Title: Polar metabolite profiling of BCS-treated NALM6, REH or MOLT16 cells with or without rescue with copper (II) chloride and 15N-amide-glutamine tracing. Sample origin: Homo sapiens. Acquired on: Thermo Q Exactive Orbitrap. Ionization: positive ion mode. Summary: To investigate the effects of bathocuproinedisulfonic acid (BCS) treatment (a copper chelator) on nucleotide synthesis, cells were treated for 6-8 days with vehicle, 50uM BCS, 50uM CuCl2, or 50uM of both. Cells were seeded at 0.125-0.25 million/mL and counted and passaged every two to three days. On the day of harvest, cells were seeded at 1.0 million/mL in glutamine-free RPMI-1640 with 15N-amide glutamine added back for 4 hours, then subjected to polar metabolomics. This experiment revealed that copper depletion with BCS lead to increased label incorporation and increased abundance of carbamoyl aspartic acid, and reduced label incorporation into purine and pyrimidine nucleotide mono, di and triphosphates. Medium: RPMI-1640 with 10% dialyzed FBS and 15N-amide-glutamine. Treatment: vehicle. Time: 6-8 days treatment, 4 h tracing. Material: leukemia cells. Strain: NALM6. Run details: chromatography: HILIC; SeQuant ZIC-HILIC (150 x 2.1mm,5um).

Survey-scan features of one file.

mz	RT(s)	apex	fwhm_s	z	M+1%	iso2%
706.533	110	1.8e6	35	-	-	-
772.614	110	9.6e5	40	-	-	-
393.285	112	8.1e6	20	1	24	3
311.184	112	2.9e6	15	1	20	-
703.570	113	7.9e6	37	1	40	12
442.036	113	3.5e6	15	-	-	-
434.311	113	1.9e6	20	1	23	-
701.554	113	1.7e6	26	1	37	-
474.008	113	1.5e6	25	1	21	-
239.127	113	1.5e6	20	1	17	-
748.608	113	7.3e5	32	-	-	-
315.121	115	2.8e6	26	1	18	-
332.148	115	2.5e6	28	-	-	-
149.060	116	8.9e6	32	1	12	-
98.071	116	1.0e6	13	-	-	-
163.075	118	1.9e6	28	1	11	-
524.371	121	1.6e6	22	1	29	-
264.078	121	6.9e5	21	-	-	-
85.076	122	1.4e6	12	-	-	-
124.087	124	1.8e6	6	-	-	-
335.105	125	3.6e6	18	1	16	5
160.043	125	3.0e6	18	1	7	5
176.071	125	1.5e6	18	1	12	-
496.340	126	9.6e5	22	-	-	-
226.180	129	4.4e6	22	1	15	-
244.190	129	2.4e6	22	1	15	-
459.067	132	2.2e6	12	1	23	8
124.087	140	9.7e5	6	-	-	-
85.076	140	7.7e5	6	-	-	-
239.148	144	2.6e6	13	1	9	-
192.160	144	2.1e6	18	1	10	-
239.066	147	7.9e6	10	1	12	1
195.123	147	2.9e6	37	1	8	-
114.091	149	7.5e5	52	-	-	-
124.087	150	1.6e6	16	-	-	-
85.076	150	7.4e5	6	-	-	-
167.082	152	6.1e6	9	1	9	-
149.071	152	8.4e5	22	1	13	-
85.076	159	2.5e6	6	-	-	-
151.097	162	1.3e6	15	-	-	-
298.095	167	1.0e6	25	1	10	72
124.087	170	1.7e6	6	-	-	-
212.055	171	1.0e6	22	1	11	-
155.082	175	1.9e6	18	1	8	-
417.019	177	9.1e5	22	1	22	10
123.055	178	3.1e6	12	1	8	-
124.087	183	1.9e6	6	-	-	-
192.087	186	7.8e6	13	1	9	1
304.298	186	1.0e6	44	1	23	-
85.076	190	1.9e6	9	-	-	-
185.092	204	7.3e6	16	1	9	-
477.949	205	5.3e6	56	1	18	17
124.087	205	2.4e6	9	-	-	-
290.086	207	7.7e5	18	1	14	-
152.071	207	7.0e5	16	-	-	-
170.081	208	3.9e6	16	1	9	-
232.154	210	1.3e6	19	1	11	-
113.071	213	1.1e7	16	1	7	-
878.872	214	2.2e6	20	1	37	32
131.034	214	1.4e6	13	1	8	-
124.087	217	2.3e6	6	-	-	-
85.076	217	1.4e6	7	-	-	-
466.906	218	2.3e6	28	1	19	20
873.916	220	2.6e6	23	1	38	32
450.932	221	8.1e6	25	1	16	13
168.066	221	1.6e6	17	1	9	-
137.082	224	1.0e6	7	-	-	-
140.082	224	8.8e5	6	-	-	-
125.082	224	8.1e5	6	-	-	-
122.071	224	8.1e5	6	-	-	-
136.087	224	7.3e5	6	-	-	-
846.898	224	6.9e5	16	1	47	26
445.977	227	9.2e7	68	-	-	-
447.972	227	1.2e7	68	-	-	-
257.076	227	4.0e6	52	1	11	-
239.066	227	3.3e6	47	1	12	-
343.112	227	2.2e6	20	1	14	-
124.087	227	1.6e6	7	-	-	-
410.939	229	1.8e6	67	1	16	-
446.979	233	1.7e7	67	-	-	-
335.105	233	2.0e6	42	1	17	-
448.975	233	1.9e6	68	-	-	-
172.061	233	1.5e6	22	1	9	-
180.087	234	1.1e7	36	1	7	1
112.087	237	9.3e5	4	-	-	-
124.087	239	1.8e6	7	1	6	-
98.071	239	1.7e6	6	-	-	-
85.076	239	1.4e6	6	-	-	-
138.056	239	1.2e6	6	-	-	-
143.082	240	1.6e6	6	-	-	-
301.102	242	1.2e6	23	1	16	-
137.059	247	7.3e5	9	-	-	-
124.087	249	2.4e6	6	-	-	-
136.062	250	7.8e6	19	1	6	96
143.082	252	4.7e6	22	1	7	-
124.087	260	7.9e5	7	-	-	-
841.942	262	9.9e5	51	1	40	-
89.997	262	8.2e5	30	-	-	-
144.982	263	9.6e5	25	-	-	-
117.085	265	3.0e6	12	1	4	-
